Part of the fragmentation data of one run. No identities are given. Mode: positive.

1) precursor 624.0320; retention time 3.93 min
393.9705 3
455.9854 4
475.9931 4
477.9876 5
540.0053 13
558.0156 5
622.0289 100

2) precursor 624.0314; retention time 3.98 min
393.9700 4
475.9926 3
477.9887 5
540.0045 15
558.0170 5
622.0289 100

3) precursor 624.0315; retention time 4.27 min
475.9930 3
477.9885 5
540.0046 14
558.0151 4
622.0288 100
624.0330 3

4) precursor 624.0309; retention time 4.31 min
393.9695 4
413.9767 3
455.9867 4
475.9932 3
477.9885 7
540.0047 17
558.0150 5
622.0283 100

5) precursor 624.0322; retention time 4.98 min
393.9701 3
477.9880 5
540.0049 12
558.0153 4
622.0291 100
624.0316 3

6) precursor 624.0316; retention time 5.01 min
393.9687 3
477.9877 4
540.0046 13
558.0144 4
622.0290 100

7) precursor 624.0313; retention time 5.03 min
393.9689 3
455.9846 4
475.9932 3
477.9897 6
540.0050 12
558.0139 4
622.0286 100

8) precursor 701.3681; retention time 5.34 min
359.1661 5
365.1076 4
421.1275 8
539.3155 20
540.3217 4
701.3693 100

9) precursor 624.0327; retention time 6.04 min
393.9709 3
477.9890 5
540.0052 13
558.0148 6
622.0289 100

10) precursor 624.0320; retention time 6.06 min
393.9704 4
455.9868 4
475.9941 3
477.9881 6
540.0043 14
558.0157 4
622.0294 100

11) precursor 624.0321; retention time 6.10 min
393.9698 3
475.9910 3
477.9881 4
540.0048 12
558.0139 4
622.0291 100

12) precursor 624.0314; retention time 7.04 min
393.9700 4
455.9874 3
477.9869 7
540.0050 15
558.0151 5
622.0286 100

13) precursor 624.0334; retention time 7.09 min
393.9701 3
413.9767 3
475.9914 3
477.9868 6
540.0047 14
558.0139 7
622.0286 100

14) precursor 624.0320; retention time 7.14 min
393.9714 4
455.9873 4
475.9935 4
477.9869 8
540.0048 15
558.0140 5
622.0290 100

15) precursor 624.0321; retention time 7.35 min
393.9695 3
475.9924 4
477.9889 6
540.0049 13
558.0169 4
622.0287 100

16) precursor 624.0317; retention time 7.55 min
393.9700 4
455.9860 3
475.9921 4
477.9877 6
540.0045 14
558.0161 5
622.0289 100

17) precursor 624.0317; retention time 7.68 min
393.9712 3
477.9880 5
540.0057 12
558.0142 4
621.2686 6
622.0290 100
622.2703 3

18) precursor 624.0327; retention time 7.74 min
393.9707 4
455.9873 3
477.9889 6
540.0052 14
558.0125 4
622.0281 100

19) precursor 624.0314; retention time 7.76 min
393.9689 4
475.9934 3
477.9893 6
540.0054 13
558.0168 4
622.0291 100

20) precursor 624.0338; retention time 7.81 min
393.9689 3
475.9945 3
477.9888 4
540.0050 12
558.0155 3
622.0286 100

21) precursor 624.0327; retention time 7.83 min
393.9702 3
455.9862 3
475.9931 4
477.9888 7
540.0055 14
558.0155 4
622.0291 100

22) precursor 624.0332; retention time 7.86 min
477.9878 5
540.0049 11
558.0155 5
622.0293 100
624.0315 4

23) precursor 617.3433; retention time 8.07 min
109.1044 36
277.2141 62
289.9400 28
331.9588 31
455.9843 29
475.9888 98
477.9870 46
505.3455 99
540.0042 100
558.0145 37

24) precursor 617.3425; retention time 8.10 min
109.1032 32
151.1139 31
155.1068 37
229.1445 36
277.2162 77
477.9839 27
505.3496 57
540.0037 100
558.0165 33

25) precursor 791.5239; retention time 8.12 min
109.1039 9
169.0265 8
184.0740 100
229.1418 6
243.2147 7
299.1478 7
313.2733 22
337.2736 19
373.1875 9
467.3697 14

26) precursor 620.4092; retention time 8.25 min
331.9536 22
393.9708 30
413.9752 22
455.9856 23
475.9926 28
477.9879 46
540.0054 100
541.0057 17
558.0154 40
620.4058 25

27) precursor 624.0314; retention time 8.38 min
475.9943 3
477.9892 5
540.0052 12
558.0150 4
622.0286 100

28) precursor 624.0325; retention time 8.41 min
393.9712 4
455.9875 3
475.9921 4
477.9886 6
540.0056 16
558.0156 5
622.0290 100

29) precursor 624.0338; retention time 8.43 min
393.9696 3
455.9868 3
475.9928 3
477.9888 6
540.0049 13
558.0140 4
622.0285 100

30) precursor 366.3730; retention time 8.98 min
102.0929 5
284.2949 100
285.2990 20
366.3713 52

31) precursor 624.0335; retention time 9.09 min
393.9719 5
413.9740 3
475.9926 3
477.9893 6
540.0057 17
558.0141 5
622.0283 100

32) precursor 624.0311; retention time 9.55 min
331.9516 4
393.9712 4
413.9786 4
455.9856 3
475.9940 4
477.9901 9
540.0049 16
558.0161 7
622.0287 100
624.0350 4

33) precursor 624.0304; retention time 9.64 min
393.9706 6
455.9856 4
475.9909 4
477.9891 8
540.0047 19
558.0172 4
622.0285 100

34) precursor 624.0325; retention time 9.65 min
393.9672 5
455.9865 3
477.9898 5
540.0046 17
558.0167 6
622.0284 100
624.0349 4

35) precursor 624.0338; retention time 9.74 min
331.9561 3
393.9653 3
415.9731 4
455.9844 6
475.9951 4
477.9879 10
540.0072 15
558.0131 4
622.0289 100

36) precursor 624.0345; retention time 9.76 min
393.9703 5
415.9755 5
455.9898 5
475.9917 5
477.9877 5
540.0056 19
541.0063 3
558.0188 5
622.0289 100
624.0331 6

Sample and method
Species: Solanum lycopersicum
Instrument: maXis
Method: maXis QTOF, C18, positive mode
Material: stem
Project: 3D Nightshade MaXis
Accession: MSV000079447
